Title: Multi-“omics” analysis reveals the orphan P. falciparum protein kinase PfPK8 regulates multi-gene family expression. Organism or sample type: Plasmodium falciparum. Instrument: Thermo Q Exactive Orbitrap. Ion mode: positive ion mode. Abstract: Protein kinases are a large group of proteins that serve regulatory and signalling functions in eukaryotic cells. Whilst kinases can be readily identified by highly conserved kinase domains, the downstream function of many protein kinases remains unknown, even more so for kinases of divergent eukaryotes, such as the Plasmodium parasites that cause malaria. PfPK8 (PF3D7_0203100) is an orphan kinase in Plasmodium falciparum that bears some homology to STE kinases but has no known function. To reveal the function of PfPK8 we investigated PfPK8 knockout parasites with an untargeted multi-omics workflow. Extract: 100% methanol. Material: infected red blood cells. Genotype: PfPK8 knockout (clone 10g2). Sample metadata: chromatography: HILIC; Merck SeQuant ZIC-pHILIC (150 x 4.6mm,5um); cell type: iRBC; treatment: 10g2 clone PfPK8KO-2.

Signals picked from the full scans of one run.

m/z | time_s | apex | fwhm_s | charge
314.245 | 1699 | 2.9e5 | 18 | -
115.075 | 1699 | 1.6e5 | 28 | -
403.270 | 1700 | 1.3e6 | 33 | -
301.249 | 1700 | 6.4e5 | 18 | -
207.159 | 1700 | 2.6e5 | 20 | -
201.160 | 1700 | 2.4e5 | 21 | -
111.044 | 1701 | 5.7e5 | 10 | -
97.684 | 1701 | 4.0e5 | 32 | -
458.344 | 1701 | 2.3e5 | 9 | -
744.553 | 1701 | 2.1e5 | 9 | -
719.540 | 1702 | 5.2e5 | 25 | -
359.237 | 1703 | 1.0e6 | 7 | -
208.169 | 1703 | 6.9e5 | 21 | -
453.239 | 1703 | 6.9e5 | 11 | -
566.929 | 1703 | 5.8e5 | 20 | -
725.573 | 1703 | 5.7e5 | 5 | -
680.009 | 1703 | 4.6e5 | 7 | -
453.089 | 1703 | 3.0e5 | 11 | -
113.334 | 1704 | 9.5e5 | 26 | -
483.316 | 1704 | 5.1e5 | 7 | -
299.234 | 1704 | 3.5e5 | 14 | -
451.328 | 1705 | 1.1e6 | 33 | -
627.432 | 1705 | 9.1e5 | 20 | 1
498.401 | 1705 | 8.5e5 | 20 | 1
100.109 | 1705 | 2.7e5 | 29 | -
300.224 | 1705 | 2.4e5 | 10 | -
194.117 | 1705 | 2.3e5 | 5 | -
122.096 | 1705 | 2.2e5 | 12 | -
343.305 | 1706 | 9.8e5 | 22 | -
85.064 | 1706 | 9.0e5 | 41 | -
439.327 | 1706 | 8.1e5 | 28 | -
437.313 | 1706 | 6.6e5 | 8 | -
470.440 | 1706 | 6.3e5 | 6 | -
711.501 | 1706 | 6.3e5 | 6 | -
693.491 | 1706 | 5.8e5 | 10 | -
703.498 | 1706 | 3.1e5 | 21 | -
446.321 | 1706 | 2.8e5 | 8 | -
813.682 | 1706 | 2.5e5 | 11 | -
316.285 | 1706 | 2.3e5 | 12 | -
258.181 | 1707 | 6.5e5 | 28 | -
214.144 | 1707 | 2.4e5 | 10 | -
385.244 | 1707 | 2.2e5 | 19 | -
342.259 | 1708 | 7.8e5 | 20 | -
314.219 | 1708 | 6.7e5 | 13 | -
298.212 | 1708 | 5.4e5 | 20 | -
453.599 | 1708 | 2.6e5 | 5 | -
195.122 | 1708 | 2.1e5 | 9 | -
227.677 | 1709 | 1.3e6 | 12 | -
724.570 | 1709 | 1.3e6 | 19 | -
347.248 | 1709 | 1.2e6 | 34 | -
244.174 | 1709 | 1.0e6 | 14 | -
227.199 | 1709 | 7.1e5 | 9 | -
334.762 | 1709 | 6.4e5 | 10 | -
187.144 | 1709 | 5.2e5 | 9 | -
328.260 | 1709 | 4.6e5 | 11 | -
329.244 | 1709 | 4.4e5 | 19 | -
130.122 | 1709 | 2.8e5 | 16 | -
299.258 | 1709 | 2.5e5 | 10 | -
351.751 | 1710 | 1.2e6 | 30 | -
467.322 | 1710 | 1.0e6 | 26 | -
677.496 | 1710 | 9.0e5 | 19 | 1
228.232 | 1710 | 5.4e5 | 9 | -
476.327 | 1710 | 5.1e5 | 22 | -
539.415 | 1710 | 2.6e5 | 18 | -
170.127 | 1710 | 2.1e5 | 20 | -
214.090 | 1710 | 1.1e6 | 19 | -
272.197 | 1710 | 9.2e5 | 30 | -
790.558 | 1710 | 7.3e5 | 5 | -
453.239 | 1710 | 7.3e5 | 17 | -
225.160 | 1710 | 5.0e5 | 28 | -
667.511 | 1710 | 4.5e5 | 19 | -
442.347 | 1711 | 1.2e6 | 32 | -
905.677 | 1711 | 9.3e5 | 10 | 1
169.876 | 1711 | 5.9e5 | 18 | -
485.332 | 1711 | 5.4e5 | 22 | -
173.173 | 1711 | 5.3e5 | 14 | -
324.228 | 1711 | 3.1e5 | 16 | -
342.760 | 1711 | 2.7e5 | 7 | -
146.100 | 1711 | 2.3e5 | 7 | -
172.133 | 1711 | 2.0e5 | 11 | -
383.297 | 1712 | 5.7e5 | 10 | -
227.151 | 1712 | 3.7e5 | 7 | -
186.185 | 1712 | 2.4e5 | 10 | -
717.466 | 1713 | 1.2e6 | 20 | 1
457.339 | 1713 | 1.1e6 | 9 | -
339.754 | 1713 | 8.4e5 | 18 | -
725.573 | 1713 | 7.7e5 | 12 | -
461.856 | 1713 | 7.6e5 | 26 | -
362.240 | 1713 | 5.3e5 | 19 | -
201.159 | 1713 | 2.7e5 | 16 | -
355.245 | 1713 | 2.5e5 | 11 | -
288.253 | 1713 | 2.4e5 | 6 | -
194.117 | 1713 | 2.2e5 | 14 | -
453.587 | 1713 | 2.2e5 | 6 | -
453.429 | 1714 | 1.3e6 | 15 | -
464.333 | 1714 | 1.3e6 | 15 | -
566.428 | 1714 | 9.0e5 | 24 | -
679.668 | 1714 | 8.4e5 | 11 | -
695.506 | 1714 | 8.1e5 | 12 | -
598.437 | 1714 | 7.2e5 | 12 | -
473.333 | 1714 | 5.3e5 | 18 | -
472.323 | 1714 | 4.5e5 | 12 | -
340.418 | 1714 | 3.7e5 | 7 | -
100.112 | 1715 | 5.1e5 | 28 | -
359.739 | 1715 | 4.7e5 | 4 | -
156.138 | 1715 | 1.7e5 | 7 | -
340.202 | 1716 | 1.3e6 | 5 | -
679.414 | 1716 | 9.7e5 | 8 | -
680.640 | 1716 | 6.4e5 | 6 | -
227.200 | 1716 | 5.7e5 | 4 | -
410.326 | 1716 | 5.6e5 | 10 | -
484.350 | 1716 | 2.2e5 | 7 | -
260.233 | 1716 | 2.2e5 | 7 | -
464.837 | 1717 | 6.0e5 | 12 | -
411.297 | 1717 | 4.0e5 | 16 | -
331.755 | 1718 | 1.2e6 | 45 | -
355.763 | 1718 | 4.4e5 | 9 | -
567.428 | 1718 | 2.2e5 | 7 | -
483.316 | 1719 | 4.3e5 | 5 | -
347.750 | 1720 | 3.8e5 | 14 | -
453.223 | 1720 | 2.6e5 | 10 | -
306.210 | 1721 | 1.7e5 | 8 | -
461.341 | 1722 | 4.5e5 | 26 | -
214.216 | 1722 | 2.0e5 | 8 | -
249.136 | 1722 | 1.5e5 | 7 | -
340.327 | 1723 | 9.9e5 | 12 | -
230.248 | 1723 | 4.3e5 | 13 | -
373.233 | 1723 | 3.8e5 | 34 | -
340.191 | 1724 | 1.1e6 | 9 | -
233.914 | 1724 | 8.5e5 | 11 | -
349.263 | 1724 | 7.6e5 | 5 | 2
340.338 | 1724 | 7.5e5 | 8 | -
235.172 | 1724 | 6.5e5 | 6 | -
484.350 | 1724 | 4.7e5 | 6 | -
227.151 | 1724 | 4.5e5 | 12 | -
693.491 | 1724 | 3.9e5 | 9 | -
85.189 | 1724 | 3.6e5 | 35 | -
329.244 | 1724 | 3.4e5 | 9 | -
323.232 | 1724 | 3.1e5 | 9 | -
214.144 | 1724 | 1.7e5 | 12 | -
339.753 | 1724 | 9.8e5 | 5 | -
235.913 | 1724 | 6.3e5 | 15 | -
143.118 | 1724 | 4.9e5 | 16 | -
667.511 | 1724 | 3.2e5 | 8 | -
302.566 | 1724 | 2.9e5 | 3 | -
104.070 | 1724 | 1.4e5 | 7 | -
85.127 | 1724 | 1.2e5 | 13 | -
435.331 | 1725 | 4.0e5 | 7 | -
227.199 | 1725 | 2.9e5 | 9 | -
385.244 | 1725 | 1.4e5 | 9 | -
340.203 | 1726 | 1.1e6 | 8 | 2
332.258 | 1726 | 3.6e5 | 8 | -
333.250 | 1726 | 3.4e5 | 6 | -
230.175 | 1726 | 1.5e5 | 6 | -
130.966 | 1727 | 5.5e5 | 54 | -
354.239 | 1727 | 1.6e5 | 7 | -
213.178 | 1728 | 3.7e5 | 9 | -
172.133 | 1728 | 2.4e5 | 5 | -
142.122 | 1728 | 1.4e5 | 5 | -
243.206 | 1728 | 1.2e5 | 12 | -
133.072 | 1729 | 3.8e5 | 28 | -
210.148 | 1729 | 3.1e5 | 26 | -
236.074 | 1729 | 2.7e5 | 4 | -
362.240 | 1729 | 1.9e5 | 6 | -
227.139 | 1729 | 1.4e5 | 7 | -
245.150 | 1729 | 1.4e5 | 9 | -
150.112 | 1729 | 1.3e5 | 30 | -
813.683 | 1730 | 3.3e5 | 55 | -
338.244 | 1730 | 1.9e5 | 7 | -
744.554 | 1730 | 1.6e5 | 18 | -
340.795 | 1731 | 6.1e5 | 5 | -
227.129 | 1731 | 2.3e5 | 28 | -
762.597 | 1731 | 2.2e5 | 5 | -
368.316 | 1731 | 1.9e5 | 9 | -
180.102 | 1731 | 1.9e5 | 8 | -
145.142 | 1732 | 1.6e5 | 16 | -
178.123 | 1733 | 2.8e5 | 12 | -
768.552 | 1733 | 1.7e5 | 39 | -
250.051 | 1733 | 1.7e5 | 94 | -
304.249 | 1733 | 1.5e5 | 3 | -
760.584 | 1734 | 2.1e5 | 27 | -
788.613 | 1734 | 2.1e5 | 94 | -
257.150 | 1734 | 1.5e5 | 21 | -
229.144 | 1735 | 2.4e5 | 21 | -
150.091 | 1735 | 1.7e5 | 13 | -
413.289 | 1735 | 1.4e5 | 18 | -
326.281 | 1735 | 1.4e5 | 7 | -
483.317 | 1735 | 1.2e5 | 7 | -
152.071 | 1736 | 1.2e5 | 17 | -
226.180 | 1736 | 1.2e5 | 15 | -
218.154 | 1738 | 3.8e5 | 15 | 1
453.410 | 1738 | 2.1e5 | 5 | -
470.342 | 1738 | 2.0e5 | 23 | -
121.072 | 1738 | 1.5e5 | 28 | -
245.201 | 1738 | 1.5e5 | 19 | -
341.245 | 1738 | 1.2e5 | 39 | -
165.066 | 1739 | 4.6e5 | 18 | -
166.050 | 1739 | 1.6e5 | 69 | -
213.127 | 1740 | 1.3e5 | 19 | -
136.076 | 1742 | 1.4e5 | 16 | -
146.081 | 1743 | 1.8e5 | 51 | -
231.124 | 1745 | 1.1e6 | 22 | 1
122.060 | 1746 | 4.4e5 | 17 | -
215.129 | 1752 | 1.3e6 | 24 | 1
258.134 | 1752 | 1.4e5 | 33 | -
132.965 | 1753 | 2.3e5 | 44 | -
340.205 | 1757 | 1.5e5 | 6 | -
235.119 | 1758 | 2.2e5 | 23 | -
100.112 | 1758 | 1.4e5 | 19 | -
225.196 | 1773 | 2.1e5 | 30 | 1
340.303 | 1786 | 2.3e5 | 19 | 2
340.225 | 1786 | 1.8e5 | 7 | -
453.411 | 1786 | 1.3e5 | 47 | -
340.204 | 1790 | 1.3e5 | 23 | -
340.215 | 1795 | 2.1e5 | 7 | 2
340.225 | 1812 | 1.9e5 | 29 | -
340.215 | 1828 | 2.1e5 | 5 | -
340.225 | 1831 | 1.5e5 | 4 | -
340.303 | 1838 | 2.6e5 | 13 | -
340.203 | 1838 | 1.4e5 | 5 | -
340.314 | 1861 | 1.4e5 | 17 | -
100.112 | 1863 | 1.2e5 | 20 | -
340.225 | 1876 | 2.5e5 | 52 | -
340.314 | 1880 | 1.8e5 | 11 | -
100.112 | 1881 | 1.2e5 | 6 | -
100.112 | 1894 | 1.2e5 | 8 | -
340.215 | 1913 | 3.1e5 | 11 | -
453.276 | 1913 | 1.6e5 | 13 | -
